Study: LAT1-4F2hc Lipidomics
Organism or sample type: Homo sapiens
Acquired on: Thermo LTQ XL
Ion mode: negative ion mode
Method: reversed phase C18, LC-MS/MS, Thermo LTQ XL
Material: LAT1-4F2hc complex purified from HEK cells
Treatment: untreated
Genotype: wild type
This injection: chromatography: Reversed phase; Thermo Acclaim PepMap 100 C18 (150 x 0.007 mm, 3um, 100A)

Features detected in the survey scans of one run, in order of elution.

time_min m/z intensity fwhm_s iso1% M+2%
0.38 587.351 2.0e4 11 - -
0.59 587.592 1.1e4 35 - -
0.61 442.334 7.0e3 13 - -
0.73 442.305 4.8e3 9 - -
0.83 587.179 9.7e3 31 - -
1.20 587.612 1.1e4 11 - -
1.24 442.346 5.7e3 7 - -
1.36 587.426 2.1e4 15 - -
1.36 587.218 8.8e3 13 - -
1.85 442.324 4.5e3 7 - -
1.97 587.255 9.4e3 24 - -
2.03 587.667 1.4e4 61 - -
2.22 587.248 9.3e3 32 - -
2.36 425.099 9.5e3 11 - -
2.56 529.124 1.2e4 24 - -
2.70 1165.582 8.4e3 12 - -
2.78 442.326 6.0e3 13 - -
2.86 587.480 2.0e4 20 - -
2.86 442.335 5.0e3 14 - -
2.88 587.688 1.3e4 15 - -
2.88 411.100 8.3e3 15 - -
2.96 587.273 8.8e3 18 - -
3.11 587.495 2.0e4 6 - -
3.15 606.158 9.8e3 25 - -
3.30 605.155 1.7e4 53 - -
3.32 587.523 2.1e4 15 - -
3.44 587.730 1.2e4 15 - -
3.52 587.324 7.9e3 21 - -
3.59 587.543 2.2e4 17 - -
3.79 409.104 1.2e4 42 - -
3.79 587.341 9.1e3 7 - -
3.81 587.752 1.1e4 19 - -
3.97 587.573 2.1e4 5 - -
4.03 587.586 2.1e4 6 - -
4.16 485.135 1.4e4 19 - -
4.51 587.885 1.0e4 10 - -
4.58 587.679 2.0e4 11 - -
4.95 442.329 5.9e3 23 - -
5.22 588.005 1.2e4 5 - -
5.40 587.832 2.1e4 4 - -
5.53 442.325 6.7e3 13 - -
5.55 409.104 6.8e3 11 - -
5.60 587.858 2.0e4 9 - -
5.62 588.072 1.3e4 10 - -
5.79 409.105 7.2e3 11 - -
5.81 588.102 1.2e4 7 - -
5.83 442.305 5.0e3 7 - -
5.85 587.689 8.7e3 7 - -
6.00 587.915 2.1e4 7 - -
6.14 588.133 1.1e4 6 - -
6.21 442.308 4.9e3 9 - -
6.52 587.997 2.1e4 13 - -
6.56 588.205 1.2e4 9 - -
6.83 1725.862 1.7e4 33 - -
6.83 1187.931 1.0e4 31 - -
7.23 982.037 5.0e4 45 - -
7.52 448.664 4.9e4 111 - -
7.52 498.634 4.7e4 120 - -
7.52 734.462 4.3e4 35 34 -
7.52 738.455 3.9e4 102 - -
7.52 622.539 3.9e4 111 - -
7.52 891.510 3.7e4 120 - -
7.52 800.407 3.2e4 119 - -
7.52 648.523 2.6e4 47 - -
7.52 970.287 2.3e4 111 - -
7.52 992.599 2.3e4 95 - -
7.52 994.595 2.3e4 82 - -
7.52 1030.242 2.0e4 49 - -
7.52 674.506 1.9e4 95 - -
7.52 649.521 1.8e4 102 - -
7.52 740.452 1.8e4 47 - -
7.52 1028.246 1.7e4 120 - -
7.52 854.370 1.7e4 95 - -
7.52 732.464 1.7e4 47 - -
7.52 707.479 1.6e4 81 67 -
7.52 647.523 1.6e4 65 - -
7.52 601.719 1.6e4 130 - -
7.52 450.661 1.5e4 58 - -
7.52 603.717 1.3e4 102 - -
7.52 532.605 9.8e3 48 - -
7.52 531.608 8.8e3 95 - -
7.66 895.504 4.3e4 111 - -
7.66 543.761 2.4e4 102 - -
7.66 545.758 1.9e4 65 - -
7.66 541.764 1.9e4 95 - -
7.66 889.513 1.7e4 120 - -
7.66 589.566 1.7e4 35 - -
7.66 659.678 1.7e4 159 - -
7.66 650.519 1.3e4 102 - -
7.66 996.592 1.1e4 95 - -
7.66 682.494 1.1e4 85 - -
7.76 990.602 2.1e4 82 - -
7.76 566.257 1.4e4 56 - -
7.91 737.457 1.2e4 120 - -
7.96 690.283 1.5e4 86 - -
7.96 1187.959 1.2e4 35 - -
8.11 561.585 1.0e4 102 - -
8.16 588.102 2.3e4 38 - -
8.16 720.631 9.2e3 24 - -
8.16 824.393 7.8e3 29 - -
8.17 443.206 5.6e3 17 - -
8.25 587.892 9.7e3 29 - -
8.30 974.282 1.1e4 20 - -
8.32 802.404 1.0e4 15 - -
8.32 844.960 8.4e3 21 - -
8.32 646.525 6.9e3 20 - -
8.34 968.290 1.9e4 111 - -
8.34 588.309 1.1e4 38 - -
8.40 677.501 1.7e4 62 - -
8.40 899.499 1.6e4 139 - -
8.40 624.536 1.5e4 111 - -
8.40 988.604 9.9e3 30 - -
8.40 825.392 9.9e3 27 - -
8.45 897.501 2.3e4 120 - -
8.50 670.088 8.6e3 92 - -
8.52 508.619 1.4e4 139 - -
8.52 599.722 1.3e4 93 - -
8.52 914.326 9.1e3 24 - -
8.52 539.767 8.0e3 13 - -
8.52 881.353 8.0e3 20 - -
8.54 802.448 9.7e3 27 - -
8.64 912.330 1.3e4 48 - -
8.70 788.427 1.1e4 24 - -
8.72 657.681 1.4e4 112 - -
8.72 804.446 8.7e3 37 - -
8.74 661.676 1.7e4 55 - -
8.80 592.561 1.2e4 95 - -
8.90 566.577 1.8e4 130 - -
8.96 802.405 1.0e4 25 - -
9.07 1187.935 9.0e3 64 - -
9.07 806.442 9.0e3 73 - -
9.22 442.997 7.4e3 100 - -
9.38 1055.943 1.9e4 67 - -
9.38 1025.964 1.2e4 68 - -
9.54 1056.941 2.3e4 58 - -
9.54 822.112 2.0e4 83 - -
9.54 1114.900 1.3e4 67 - -
9.54 1497.340 1.1e4 58 - -
9.69 1607.258 1.9e4 76 78 -
9.69 1547.301 1.9e4 85 - -
9.69 1054.945 1.7e4 77 - -
9.69 969.506 1.5e4 85 121 -
9.69 1083.924 1.5e4 38 - -
9.69 851.594 1.1e4 77 152 -
9.69 1027.465 8.9e3 67 100 -
9.86 851.091 2.2e4 85 72 -
9.86 1667.217 1.8e4 85 - -
9.86 435.220 1.7e4 74 - -
9.86 566.258 1.6e4 57 - -
9.86 939.529 1.5e4 85 162 -
9.86 1142.878 1.1e4 39 - -
9.86 1165.272 1.0e4 58 - -
9.86 1053.945 9.9e3 67 - -
10.02 1431.384 5.0e4 84 71 -
10.02 1549.300 4.4e4 85 91 106
10.02 1609.256 3.4e4 76 61 65
10.02 1489.344 3.4e4 76 89 -
10.02 968.006 3.2e4 85 87 57
10.02 939.028 3.1e4 85 78 60
10.02 909.049 2.4e4 58 58 -
10.02 967.008 2.4e4 77 60 -
10.02 938.029 2.2e4 77 68 -
10.02 821.115 1.7e4 77 - -
10.02 822.613 1.6e4 76 121 -
10.02 937.029 1.4e4 68 - -
10.02 1432.886 1.4e4 38 - -
10.02 1024.966 1.1e4 49 - -
10.02 793.132 1.1e4 49 - -
10.02 1465.360 1.0e4 47 - -
10.02 1639.233 9.4e3 58 - -
10.19 1144.587 2.5e4 46 - -
10.19 1376.925 2.4e4 65 - -
10.19 1433.885 2.1e4 66 91 -
10.19 1462.363 2.0e4 48 117 -
10.19 1491.840 1.6e4 39 115 80
10.19 1522.823 1.5e4 48 - -
10.19 1521.321 1.4e4 58 117 -
10.19 1143.717 1.4e4 38 - -
10.19 1347.948 1.3e4 66 - -
10.19 908.051 1.2e4 68 - -
10.19 1344.948 1.1e4 38 187 -
10.34 1195.579 3.5e4 57 - -
10.34 452.701 2.2e4 56 - -
10.34 1379.424 2.0e4 76 - -
10.34 1403.908 1.7e4 66 141 -
10.34 1180.874 1.6e4 92 - -
10.34 1261.658 1.5e4 47 - -
10.34 1315.969 1.1e4 38 - -
10.78 1291.631 4.1e4 27 - -
10.93 1170.289 4.3e4 28 - -
10.93 840.484 4.2e4 36 - -
10.93 1260.677 3.7e4 28 - -
11.09 1146.452 5.0e4 45 - -
11.09 1236.415 5.0e4 107 - -
11.09 1316.863 4.9e4 53 - -
11.09 1275.578 4.9e4 124 118 -
11.09 1288.481 4.8e4 64 82 -
11.09 1145.512 4.7e4 71 - -
11.09 1345.937 4.6e4 55 116 -
11.09 1315.722 4.5e4 53 - -
11.09 1164.310 4.5e4 90 - -
11.09 1159.724 4.4e4 36 - -
11.09 1245.631 4.1e4 90 - -
11.09 1157.878 4.1e4 81 - -
11.09 1259.651 4.0e4 45 - -
11.09 1258.428 3.9e4 81 - -
11.09 1299.978 3.4e4 44 - -
11.09 1266.446 3.4e4 44 - -
11.09 1147.384 2.9e4 62 - -
11.23 1487.298 5.0e4 45 - -
11.23 1360.240 4.8e4 45 - -
11.23 1278.773 4.7e4 55 - -
11.23 1110.270 4.6e4 167 - -
11.23 1358.976 4.5e4 45 - -
11.23 1219.871 3.6e4 53 - -
11.23 1880.766 3.6e4 80 130 -
11.23 1133.905 3.5e4 73 - -
11.23 1127.472 3.3e4 36 - -
11.23 1065.743 3.3e4 53 - -
11.23 1102.873 3.1e4 64 - -
11.23 1296.828 3.0e4 53 - -
11.37 1234.994 4.9e4 45 - -
11.37 1300.047 4.9e4 98 - -
11.37 1893.252 4.6e4 54 - -
11.37 1036.422 4.5e4 73 - -
11.37 1003.526 4.5e4 122 - -
11.37 1234.027 4.1e4 90 - -
11.37 1132.815 4.0e4 90 - -
11.37 1898.753 3.9e4 55 160 -
11.37 1928.728 3.7e4 45 - -
11.37 1241.354 3.7e4 91 - -
11.37 1217.891 3.5e4 81 - -
11.53 1159.682 5.0e4 97 - -
11.53 1211.545 4.9e4 159 - -
11.53 1438.831 4.8e4 36 - -
11.53 1204.651 4.8e4 150 75 -
11.53 1796.823 4.5e4 80 - -
11.53 1348.472 4.3e4 90 - -
11.53 1378.421 4.3e4 129 - -
11.53 1064.948 4.2e4 89 - -
11.53 1309.525 4.1e4 90 - -
11.53 1257.446 3.8e4 73 - -
11.53 1130.248 3.6e4 73 - -
11.53 1229.441 3.5e4 123 - -
11.53 1873.766 3.5e4 107 - -
11.53 555.296 3.3e4 55 - -
11.53 1245.680 3.0e4 54 - -
11.69 1276.696 5.1e4 37 - -
11.69 1103.685 5.0e4 124 - -
11.69 1832.800 4.7e4 80 - -
11.69 1810.819 4.6e4 114 - -
11.69 1882.262 4.4e4 80 - -
11.69 1124.612 3.6e4 53 - -
11.84 1163.426 5.0e4 105 - -
11.84 1125.520 5.0e4 98 - -
11.84 1063.240 5.0e4 53 - -
11.84 1283.351 4.7e4 54 - -
11.84 1325.620 4.7e4 116 99 -
11.84 1322.627 4.4e4 107 - -
11.84 1195.420 4.1e4 62 - -
11.84 1882.770 4.0e4 98 - -
12.00 1792.829 5.0e4 80 208 -
12.00 1233.933 4.9e4 35 - -
12.00 1099.957 4.9e4 62 - -
12.00 1195.375 4.7e4 79 - -
12.00 1242.570 4.7e4 71 - -
12.00 1066.665 4.6e4 52 - -
12.00 1282.243 4.5e4 43 - -
12.00 1283.290 4.2e4 98 - -
12.00 1322.683 3.8e4 35 - -
12.13 1199.693 5.1e4 107 107 -
12.13 1361.513 4.9e4 89 - -
12.13 1092.803 4.9e4 80 - -
12.13 1318.988 4.6e4 61 - -
12.13 1832.316 4.6e4 70 - -
12.13 1243.614 4.5e4 52 - -
12.13 1240.460 4.3e4 62 - -
12.13 1034.737 3.9e4 53 - -
12.13 1132.902 3.8e4 62 - -
12.13 1217.837 3.5e4 62 - -
12.26 1126.379 5.0e4 62 - -
12.26 1319.345 5.0e4 52 - -
12.26 1194.142 4.9e4 61 - -
12.26 1095.380 4.6e4 98 - -
12.26 1769.848 4.4e4 70 - -
12.26 1098.027 3.9e4 71 - -
12.41 1133.961 4.7e4 87 - -
12.41 1203.750 4.4e4 70 - -
12.41 1277.894 4.1e4 71 - -
12.41 1233.980 3.9e4 43 - -
12.41 1162.492 3.4e4 61 - -
12.41 1133.999 3.3e4 79 - -
12.56 1831.821 4.9e4 52 - -
12.56 1160.584 4.9e4 70 - -
12.56 1129.901 4.1e4 113 - -
12.56 1220.826 3.4e4 51 - -
12.56 1282.483 3.4e4 150 - -
12.71 861.952 5.0e4 52 - -
12.71 1102.000 4.8e4 43 - -
12.71 1175.575 4.6e4 42 - -
12.71 1821.809 4.4e4 114 - -
12.71 1413.537 3.9e4 61 - -
12.85 852.348 4.9e4 61 - -
12.85 1435.518 4.9e4 104 63 -
12.85 1682.524 4.9e4 43 - -
12.85 899.898 4.8e4 43 - -
12.85 1270.753 4.6e4 114 - -
12.85 1653.024 4.4e4 70 - -
12.85 899.505 4.4e4 43 - -
12.85 1339.523 4.4e4 177 - -
12.85 1071.907 4.3e4 87 - -
12.85 1678.200 4.3e4 34 - -
12.85 1134.171 4.2e4 78 - -
12.85 884.179 4.1e4 43 - -
12.85 1386.449 3.7e4 43 - -
12.85 1178.592 3.0e4 95 - -
12.99 1320.464 4.9e4 69 - -
12.99 1105.483 4.8e4 34 - -
12.99 1425.491 4.5e4 121 64 -
12.99 900.152 4.4e4 34 - -
12.99 1433.377 3.9e4 34 - -
12.99 909.639 3.9e4 44 - -
12.99 1229.574 3.2e4 53 - -
13.12 886.745 4.6e4 34 - -
13.12 1383.449 4.4e4 203 79 -
13.12 876.759 3.7e4 34 - -
13.12 909.917 3.5e4 45 - -
13.27 1191.604 4.2e4 87 74 -
13.42 650.345 5.0e4 79 - -
13.42 498.263 3.7e4 78 - -
13.42 841.368 2.5e4 61 - -
13.42 480.790 2.4e4 62 - -
13.42 1415.462 2.3e4 52 - -
13.42 1239.580 2.0e4 70 - -
13.58 1177.591 4.9e4 103 - -
13.58 968.528 4.4e4 86 - -
13.73 1249.526 2.8e4 53 - -
13.73 502.844 2.7e4 69 - -
13.73 646.850 2.6e4 51 - -
13.73 608.732 2.0e4 43 - -
13.73 638.818 1.9e4 53 - -
13.87 442.889 4.8e4 83 - -
13.87 1263.660 4.2e4 103 60 -
13.87 558.806 3.4e4 69 - -
13.87 550.774 3.2e4 61 - -
13.87 424.829 3.1e4 62 - -
13.87 560.802 2.8e4 53 - -
13.87 694.779 2.6e4 43 - -
13.87 1213.545 2.6e4 68 - -
13.87 1119.307 2.3e4 77 - -
13.87 1259.554 2.2e4 42 - -
13.87 548.776 2.2e4 43 - -
13.87 434.857 2.1e4 61 - -
13.87 1060.353 2.1e4 51 - -
13.87 414.800 2.0e4 51 - -
14.00 1049.322 3.8e4 103 - -
14.00 490.819 3.5e4 62 - -
14.00 482.787 3.0e4 70 - -
14.00 422.832 2.7e4 62 - -
14.00 1215.382 2.6e4 51 - -
14.00 636.821 2.5e4 77 - -
14.00 696.776 2.0e4 53 - -
14.14 1147.397 4.3e4 102 - -
14.14 1129.334 4.0e4 111 47 -
14.14 1169.376 4.0e4 92 64 -
14.14 1195.325 3.0e4 76 - -
14.14 452.918 2.7e4 51 - -
14.14 1265.309 2.1e4 68 - -
14.30 1059.350 4.7e4 102 - -
14.30 1051.318 4.3e4 111 - -
14.30 1175.607 4.3e4 103 - -
14.30 421.222 3.0e4 42 - -
14.30 540.325 2.8e4 77 - -
14.30 878.471 2.2e4 78 - -
14.30 628.789 2.1e4 42 - -
14.30 1053.315 2.1e4 86 - -
14.43 1405.258 4.3e4 32 102 -
14.43 1023.373 3.9e4 76 - -
14.43 1205.351 3.0e4 85 - -
14.43 1197.321 2.8e4 68 - -
14.43 1247.389 2.3e4 50 - -
14.43 1117.311 1.9e4 50 - -
14.43 1187.288 1.6e4 77 - -
14.57 1815.927 4.3e4 58 83 -
14.57 1179.406 4.3e4 76 67 -
14.57 909.855 4.3e4 32 106 -
14.57 1805.899 3.7e4 42 107 -
14.57 1061.347 3.6e4 102 - -
14.57 1091.361 3.3e4 76 - -
14.57 863.060 3.3e4 74 - -
14.57 1180.501 3.0e4 86 - -
14.57 817.407 2.9e4 111 53 -
14.57 903.467 2.8e4 86 - -
14.57 1148.401 2.7e4 67 - -
14.57 1159.352 2.1e4 83 - -
14.57 1059.090 1.9e4 50 - -
14.57 883.472 1.6e4 42 - -
14.71 605.155 5.1e4 49 - -
14.71 899.491 5.0e4 74 - -
14.71 1318.770 3.2e4 32 - -
